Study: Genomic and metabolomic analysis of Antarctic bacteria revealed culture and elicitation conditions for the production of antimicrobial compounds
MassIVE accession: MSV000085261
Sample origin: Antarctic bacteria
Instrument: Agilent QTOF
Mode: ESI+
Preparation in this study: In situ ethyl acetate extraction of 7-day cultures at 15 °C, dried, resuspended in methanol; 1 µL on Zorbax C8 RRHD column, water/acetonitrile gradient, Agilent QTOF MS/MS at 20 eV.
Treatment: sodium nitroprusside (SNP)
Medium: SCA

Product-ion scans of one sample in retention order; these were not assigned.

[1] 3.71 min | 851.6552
180.8568|20 231.1615|40 450.4305|11 521.4401|16 684.4983|17 692.5536|9 738.5737|16 848.3578|10 851.6567|999

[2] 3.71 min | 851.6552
69.0710|57 378.2015|26 540.4234|27 639.5024|70 692.5580|49 721.5623|24 738.5706|134 739.5673|63 847.2726|29 851.6584|999

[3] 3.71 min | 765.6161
321.2011|20 399.2746|6 760.8869|5 762.5608|7 763.5837|6 763.7261|6 765.6185|999

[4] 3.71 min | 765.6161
107.0596|34 186.1205|17 273.1779|34 338.9789|7 411.2322|10 723.7983|6 745.5837|12 761.8209|7 762.4940|6 765.6175|999

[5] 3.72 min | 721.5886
58.0723|8 85.0335|5 145.0501|18 187.9976|11 421.3597|6 503.1047|10 572.3014|7 655.3334|5 721.5930|999

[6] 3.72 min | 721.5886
60.0782|5 87.0509|9 97.1048|7 145.0539|16 178.1128|9 286.2872|11 369.2460|7 389.2163|6 401.2940|14 721.5936|999

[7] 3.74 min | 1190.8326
379.1940|9 614.3407|9 674.1729|31 683.3498|13 765.6118|10 930.7355|7 1043.7891|22 1043.8350|10 1183.3375|12 1190.8444|999

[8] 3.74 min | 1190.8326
393.2173|18 501.2688|30 639.3436|22 673.3663|13 838.4885|15 930.6645|13 997.7928|13 1146.8230|20 1148.8280|24 1190.8428|999

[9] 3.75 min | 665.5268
207.0344|11 312.3017|24 495.2628|26 497.2663|46 552.3129|15 553.3290|7 609.3988|107 661.8215|9 662.7501|6 665.5312|999

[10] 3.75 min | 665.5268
496.2631|37 497.2658|94 553.3325|126 554.3470|38 555.3447|51 608.3896|145 609.3892|103 609.4121|106 610.3925|47 665.5282|999

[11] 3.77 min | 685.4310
396.2475|6 685.4398|999

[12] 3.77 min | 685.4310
213.8787|6 685.4379|999

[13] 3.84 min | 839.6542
613.5357|11 680.5776|9 721.6127|9 726.5704|28 814.5609|17 834.8173|6 836.3990|6 839.6601|999

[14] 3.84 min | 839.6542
189.9762|20 267.2607|9 430.9068|11 600.4579|12 613.5186|13 627.5154|12 627.5460|8 747.4650|6 806.5414|8 839.6592|999

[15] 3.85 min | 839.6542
72.0783|40 219.1498|48 231.1645|27 584.4849|26 627.5108|58 629.4914|27 681.5700|30 726.5743|110 727.5599|78 839.6578|999

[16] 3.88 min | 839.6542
97.0091|6 563.3666|22 569.4595|14 586.4753|10 680.5601|38 835.8162|7 839.6566|999

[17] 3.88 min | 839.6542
72.0784|114 90.9751|134 104.9918|61 110.1042|56 273.1869|120 396.2706|70 557.3196|64 581.4807|60 726.5658|186 839.6547|999

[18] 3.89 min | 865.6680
111.0868|124 313.2063|11 616.9318|24 752.5693|42 800.6568|53 808.5017|9 816.2272|23 827.6388|24 860.2130|9 865.6730|999

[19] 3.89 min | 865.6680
85.0995|124 137.1255|107 231.1493|135 273.1823|69 281.0566|95 551.4924|83 560.4932|74 613.4738|71 754.6275|75 865.6733|999

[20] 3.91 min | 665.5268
198.9773|16 418.8263|7 497.2722|14 552.3134|16 555.3231|10 599.8923|12 609.3884|16 661.4563|7 661.5986|6 665.5320|999

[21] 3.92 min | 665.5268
57.0693|47 59.0469|31 165.7958|22 219.1444|19 283.2768|21 284.2673|18 384.1366|15 440.2153|20 497.2948|20 665.5308|999

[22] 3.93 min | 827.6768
57.0715|20 239.2369|12 296.1286|11 577.5099|14 665.5712|14 708.4753|22 738.0014|16 742.4601|12 772.5342|18 827.6821|999

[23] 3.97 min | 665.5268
102.1275|418 169.9799|165 369.3191|122 497.2994|142 553.3369|439 661.5848|41 662.8661|59 665.5244|999

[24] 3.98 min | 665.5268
87.0404|391 101.0686|343 128.0803|349 304.2716|263 430.6847|393 519.3352|361 609.4134|354 623.6385|287 656.0146|365 665.5265|999

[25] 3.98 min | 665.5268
109.1038|388 115.0882|703 192.0488|591 326.1484|531 333.2905|239 341.0045|349 355.0787|379 440.2104|327 638.9646|315 665.5212|999
